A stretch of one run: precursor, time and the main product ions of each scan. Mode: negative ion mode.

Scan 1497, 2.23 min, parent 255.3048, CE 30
213.0538 100

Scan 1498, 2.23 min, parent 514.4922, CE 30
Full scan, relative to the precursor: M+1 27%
103.7278 3
220.7309 5
220.7521 4
255.2329 100
258.2523 93

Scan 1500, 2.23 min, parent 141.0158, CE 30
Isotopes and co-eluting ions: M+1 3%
108.9716 29
118.9007 26
141.0194 100

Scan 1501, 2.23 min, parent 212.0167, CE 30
92.0493 29
134.0269 8
136.0425 22
141.0005 32
146.0965 46
148.1122 100
156.0115 21

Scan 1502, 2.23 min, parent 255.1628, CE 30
215.2128 100

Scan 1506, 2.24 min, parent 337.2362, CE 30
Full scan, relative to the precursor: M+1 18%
255.2330 100
337.2363 24

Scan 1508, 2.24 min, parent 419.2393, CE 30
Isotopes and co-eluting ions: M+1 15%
141.0159 24
141.0528 4
255.2329 100
337.2360 60

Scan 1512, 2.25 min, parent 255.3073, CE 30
255.1688 1
255.2329 100
255.3158 1

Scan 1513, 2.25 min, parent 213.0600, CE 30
92.0492 18
93.0526 17
136.0426 11
137.0456 8
141.0005 14
142.0036 20
147.1001 46
148.1122 7
149.1157 100
156.0117 9
157.0153 13

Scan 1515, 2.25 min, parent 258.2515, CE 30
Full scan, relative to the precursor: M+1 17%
258.1863 1
258.2518 100

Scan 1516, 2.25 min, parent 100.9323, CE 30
99.9246 77
100.9324 100
100.9666 2

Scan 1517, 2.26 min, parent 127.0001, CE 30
76.9159 100
81.9137 99
91.6119 100

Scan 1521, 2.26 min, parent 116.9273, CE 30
90.0084 2
99.9246 23
116.9272 100

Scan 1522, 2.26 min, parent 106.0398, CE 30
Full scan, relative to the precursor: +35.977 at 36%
78.1170 3
78.1844 2
106.0398 100

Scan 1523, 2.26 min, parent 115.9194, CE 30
89.0132 64
99.1177 12
99.9250 20
115.9195 100

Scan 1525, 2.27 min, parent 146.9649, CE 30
82.3596 84
87.7025 91
99.5608 81
129.7480 100

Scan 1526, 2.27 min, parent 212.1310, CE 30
92.0492 30
136.0425 20
141.0005 31
146.0965 44
148.1122 100
156.0114 19

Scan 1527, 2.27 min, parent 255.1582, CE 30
255.1685 1
255.2328 100

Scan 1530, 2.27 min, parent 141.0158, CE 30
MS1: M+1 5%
130.1512 100

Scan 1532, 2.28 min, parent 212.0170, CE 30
92.0493 29
134.0269 6
136.0426 23
141.0006 30
146.0964 47
148.1121 100
156.0115 20

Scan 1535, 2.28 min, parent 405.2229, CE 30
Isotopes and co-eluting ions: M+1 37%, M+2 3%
240.9644 1
255.2332 1
323.2199 1
390.1994 12
405.2226 100

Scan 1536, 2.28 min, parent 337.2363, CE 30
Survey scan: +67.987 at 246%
255.2330 100
337.2361 22

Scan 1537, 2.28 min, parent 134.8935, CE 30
99.9244 2
101.0048 2
134.8936 100

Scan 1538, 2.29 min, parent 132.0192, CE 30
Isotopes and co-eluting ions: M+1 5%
77.0133 100
91.0289 75
119.9342 18

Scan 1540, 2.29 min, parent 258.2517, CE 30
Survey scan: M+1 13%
219.1692 1
258.2519 100

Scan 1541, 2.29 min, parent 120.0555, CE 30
79.0293 5
101.9493 5
120.0555 100

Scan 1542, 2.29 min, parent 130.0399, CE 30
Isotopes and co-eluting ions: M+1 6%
89.0131 44
102.6221 11
108.0752 10
130.0400 100

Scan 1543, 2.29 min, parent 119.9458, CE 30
79.0288 100

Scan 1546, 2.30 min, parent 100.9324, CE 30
94.6743 1
95.3926 1
100.9324 100

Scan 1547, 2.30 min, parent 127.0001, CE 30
72.9470 95
74.6349 100
92.6603 94

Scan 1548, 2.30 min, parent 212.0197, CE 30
92.0494 26
134.0270 6
136.0426 22
141.0005 29
146.0965 48
148.1122 100
156.0115 20

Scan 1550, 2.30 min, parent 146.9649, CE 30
77.9693 93
89.8655 75
89.9902 100
93.1007 84
99.1183 86
103.1006 91
105.8456 86
118.8361 92
121.9682 84
125.9497 84
130.1475 97

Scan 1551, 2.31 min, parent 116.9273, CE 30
90.0084 2
99.9246 21
116.9272 100

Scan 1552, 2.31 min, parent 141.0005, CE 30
70.3968 83
83.9310 100
105.1824 90

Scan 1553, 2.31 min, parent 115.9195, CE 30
89.0132 100
99.9243 16
109.0317 12
115.9194 96

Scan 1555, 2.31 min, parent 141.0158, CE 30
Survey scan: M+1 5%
112.6213 24
114.0090 23
141.0193 100

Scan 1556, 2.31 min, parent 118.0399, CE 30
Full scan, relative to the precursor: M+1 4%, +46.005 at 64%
91.0287 68
100.9247 42
118.0399 100

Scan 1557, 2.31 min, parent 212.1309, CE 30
92.0493 31
136.0426 25
141.0003 30
146.0965 48
148.1122 100
156.0115 22

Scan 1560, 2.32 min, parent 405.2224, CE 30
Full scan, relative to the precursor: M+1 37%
132.9811 1
240.9650 1
322.9677 1
390.2001 11
405.2226 100

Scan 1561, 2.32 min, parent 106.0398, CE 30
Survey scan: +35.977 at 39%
90.9631 2
95.2425 2
106.0399 100

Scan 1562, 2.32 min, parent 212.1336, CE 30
92.0493 31
136.0427 23
141.0003 32
146.0966 45
148.1122 100
156.0115 23

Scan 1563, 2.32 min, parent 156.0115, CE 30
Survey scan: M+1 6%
78.9722 2
92.0493 42
129.0443 2
156.0115 100

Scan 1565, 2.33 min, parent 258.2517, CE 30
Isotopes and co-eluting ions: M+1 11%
118.1094 1
218.4368 1
258.2519 100

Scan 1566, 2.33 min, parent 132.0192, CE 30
77.0132 100
91.0285 71
132.0187 18

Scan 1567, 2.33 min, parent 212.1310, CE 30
92.0494 33
136.0427 22
141.0004 29
146.0965 45
148.1122 100
156.0118 20

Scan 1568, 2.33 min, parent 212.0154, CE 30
92.0493 31
136.0426 22
141.0006 30
146.0965 41
148.1122 100
156.0115 19

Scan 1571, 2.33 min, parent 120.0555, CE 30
79.0292 5
81.9559 5
108.8731 4
120.0555 100

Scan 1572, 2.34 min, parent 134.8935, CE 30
85.9240 1
92.0239 1
134.8936 100

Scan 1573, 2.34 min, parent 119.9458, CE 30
86.0762 100
111.0583 89

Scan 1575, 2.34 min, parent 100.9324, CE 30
95.5675 1
100.9324 100

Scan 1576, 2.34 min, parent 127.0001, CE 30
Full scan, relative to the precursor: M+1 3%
72.7961 90
80.1346 100
84.2014 90

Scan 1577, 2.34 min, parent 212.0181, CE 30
92.0493 25
134.0270 7
136.0428 22
141.0006 28
146.0966 40
148.1122 100
156.0115 19

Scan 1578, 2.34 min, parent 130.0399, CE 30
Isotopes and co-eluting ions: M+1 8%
74.3545 9
79.6377 10
89.0134 37
130.0399 100

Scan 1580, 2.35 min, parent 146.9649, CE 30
78.2173 100
85.6276 96
87.8042 87
123.2265 92

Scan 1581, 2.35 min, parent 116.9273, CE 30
90.0085 2
99.9246 22
116.9272 100

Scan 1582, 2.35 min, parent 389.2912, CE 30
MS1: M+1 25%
89.4118 40
90.5509 37
143.4246 34
217.9603 42
217.9819 100

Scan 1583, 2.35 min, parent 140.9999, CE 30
111.9419 63
114.0085 100

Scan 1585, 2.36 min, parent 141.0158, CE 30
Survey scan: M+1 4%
80.6050 22
103.7354 26
114.0088 28
134.5333 26
141.0191 100

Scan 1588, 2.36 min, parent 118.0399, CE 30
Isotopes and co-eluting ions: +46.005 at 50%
91.0290 40
100.9249 42
118.0398 100

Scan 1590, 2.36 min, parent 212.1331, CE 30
92.0493 30
134.0270 5
136.0426 22
141.0004 33
146.0965 48
148.1122 100
156.0111 18

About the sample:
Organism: Homo sapiens
Acquired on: Thermo Q Exactive HF hybrid Orbitrap
Treatment: fatty acid supplementation
Time: 12 days
Material: iPSC-derived cardiomyocytes
Mass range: lowmz
Genotype: wild type
Method: reversed phase C18, negative mode
Data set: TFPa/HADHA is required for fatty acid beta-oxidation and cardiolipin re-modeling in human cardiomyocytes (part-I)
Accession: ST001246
